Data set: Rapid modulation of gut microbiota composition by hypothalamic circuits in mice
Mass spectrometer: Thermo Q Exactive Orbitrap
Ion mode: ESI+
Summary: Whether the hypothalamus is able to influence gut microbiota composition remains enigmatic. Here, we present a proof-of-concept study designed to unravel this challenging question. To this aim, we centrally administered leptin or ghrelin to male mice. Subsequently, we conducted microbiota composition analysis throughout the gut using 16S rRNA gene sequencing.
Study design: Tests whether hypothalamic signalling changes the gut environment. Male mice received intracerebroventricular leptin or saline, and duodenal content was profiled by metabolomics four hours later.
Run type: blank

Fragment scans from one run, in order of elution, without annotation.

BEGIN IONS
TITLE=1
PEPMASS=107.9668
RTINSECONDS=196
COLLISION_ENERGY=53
65.0387 999
67.0544 703
68.0066 677
70.9872 574
93.0573 811
END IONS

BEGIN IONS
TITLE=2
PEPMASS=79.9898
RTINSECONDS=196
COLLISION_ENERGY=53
58.9629 999
END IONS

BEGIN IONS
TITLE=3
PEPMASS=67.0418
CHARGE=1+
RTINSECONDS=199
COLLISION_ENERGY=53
51.7295 999
53.0770 980
END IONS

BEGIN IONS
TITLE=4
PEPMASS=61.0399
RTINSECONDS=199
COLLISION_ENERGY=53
55.5077 39
61.0399 999
END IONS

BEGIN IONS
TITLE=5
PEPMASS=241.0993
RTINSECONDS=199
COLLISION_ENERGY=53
60.0029 94
71.9293 485
127.0125 999
128.0160 727
130.9665 195
136.9040 142
148.9777 119
154.0736 142
171.9931 134
182.0639 145
199.9760 204
210.0560 146
223.0888 238
241.1000 922
END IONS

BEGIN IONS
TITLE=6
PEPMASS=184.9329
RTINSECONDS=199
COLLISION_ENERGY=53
63.4304 606
63.8954 591
92.0018 999
108.5521 806
END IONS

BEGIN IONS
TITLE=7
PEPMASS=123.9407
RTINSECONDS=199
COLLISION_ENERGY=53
79.0540 949
89.1067 999
101.0293 916
111.0180 933
END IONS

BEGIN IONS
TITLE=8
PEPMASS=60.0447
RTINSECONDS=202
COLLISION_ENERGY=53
59.0878 31
60.0447 728
60.0811 999
END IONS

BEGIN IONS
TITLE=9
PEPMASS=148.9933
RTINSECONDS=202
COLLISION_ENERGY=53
51.8020 619
66.2711 721
82.3907 730
86.6483 774
92.0016 999
95.5379 813
END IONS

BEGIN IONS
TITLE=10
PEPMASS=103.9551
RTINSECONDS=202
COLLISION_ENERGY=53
58.0652 456
60.0810 999
92.0029 948
END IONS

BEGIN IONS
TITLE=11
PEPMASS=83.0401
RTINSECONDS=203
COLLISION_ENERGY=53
53.0240 963
58.0166 999
72.0357 918
END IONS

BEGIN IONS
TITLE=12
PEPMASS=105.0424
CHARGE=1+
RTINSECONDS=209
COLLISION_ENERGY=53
52.9629 296
56.9368 302
57.0048 340
60.0811 354
60.9086 318
64.0160 999
65.0432 357
74.0593 417
75.9136 381
77.1078 341
78.8821 429
89.0459 334
89.8682 444
90.8877 402
90.9318 411
91.0163 382
97.1175 327
END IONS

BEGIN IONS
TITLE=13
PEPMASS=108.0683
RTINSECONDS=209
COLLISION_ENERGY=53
51.6095 772
92.0027 999
END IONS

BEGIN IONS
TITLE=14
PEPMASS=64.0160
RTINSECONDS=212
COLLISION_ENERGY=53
60.2448 421
61.1836 437
64.0185 999
END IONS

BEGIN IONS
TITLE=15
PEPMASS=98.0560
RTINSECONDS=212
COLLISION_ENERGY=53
57.0337 328
70.0653 419
92.0006 999
END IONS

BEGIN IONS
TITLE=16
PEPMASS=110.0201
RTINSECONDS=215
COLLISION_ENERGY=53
69.0447 999
72.9945 590
75.9099 552
END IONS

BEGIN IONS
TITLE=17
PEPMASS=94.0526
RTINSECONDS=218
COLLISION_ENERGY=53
55.3397 906
57.3990 999
59.5553 922
END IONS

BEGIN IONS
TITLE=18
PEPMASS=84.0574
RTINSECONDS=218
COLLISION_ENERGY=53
56.0500 999
END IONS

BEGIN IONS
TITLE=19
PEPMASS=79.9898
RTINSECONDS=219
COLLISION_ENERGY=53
51.6852 843
59.5431 949
60.6196 898
64.7167 911
66.4420 999
67.3554 892
69.3843 929
END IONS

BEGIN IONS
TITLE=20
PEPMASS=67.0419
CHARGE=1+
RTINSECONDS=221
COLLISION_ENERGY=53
54.0653 947
62.0169 999
END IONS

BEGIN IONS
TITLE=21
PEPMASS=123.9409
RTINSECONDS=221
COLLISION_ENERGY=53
51.9294 444
79.0541 581
91.9993 981
92.0048 999
END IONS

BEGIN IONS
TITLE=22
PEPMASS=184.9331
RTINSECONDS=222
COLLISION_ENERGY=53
50.0214 900
54.9502 797
57.9046 760
62.0894 911
171.8330 999
END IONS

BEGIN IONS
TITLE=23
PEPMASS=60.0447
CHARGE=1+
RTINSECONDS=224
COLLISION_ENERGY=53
60.0447 680
60.0812 999
END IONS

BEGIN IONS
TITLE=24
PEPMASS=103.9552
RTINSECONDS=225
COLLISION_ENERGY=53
56.8985 265
58.0655 407
60.0810 999
92.0027 789
END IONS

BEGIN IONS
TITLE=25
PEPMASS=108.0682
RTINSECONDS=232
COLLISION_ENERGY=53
62.0781 825
67.0421 999
77.0050 910
END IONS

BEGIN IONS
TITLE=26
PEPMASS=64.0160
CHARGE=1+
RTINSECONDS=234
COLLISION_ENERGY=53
52.6122 322
54.5050 369
55.8006 314
62.2922 403
64.0183 999
END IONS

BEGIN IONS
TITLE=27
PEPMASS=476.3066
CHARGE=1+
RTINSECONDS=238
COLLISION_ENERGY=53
89.0598 279
424.0817 154
459.2806 673
476.3067 999
END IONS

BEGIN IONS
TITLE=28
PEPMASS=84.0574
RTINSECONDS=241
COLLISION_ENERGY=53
51.9599 663
56.0498 832
56.0821 825
78.0877 859
84.0557 999
END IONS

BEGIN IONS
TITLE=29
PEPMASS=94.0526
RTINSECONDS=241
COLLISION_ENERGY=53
52.0186 999
57.3785 714
58.8590 667
59.7213 568
65.5157 584
73.8397 617
73.8948 719
80.6315 629
END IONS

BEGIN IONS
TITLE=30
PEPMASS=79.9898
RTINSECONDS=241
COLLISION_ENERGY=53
53.2045 864
58.0373 877
64.7814 970
73.8679 992
74.1470 822
77.9815 999
END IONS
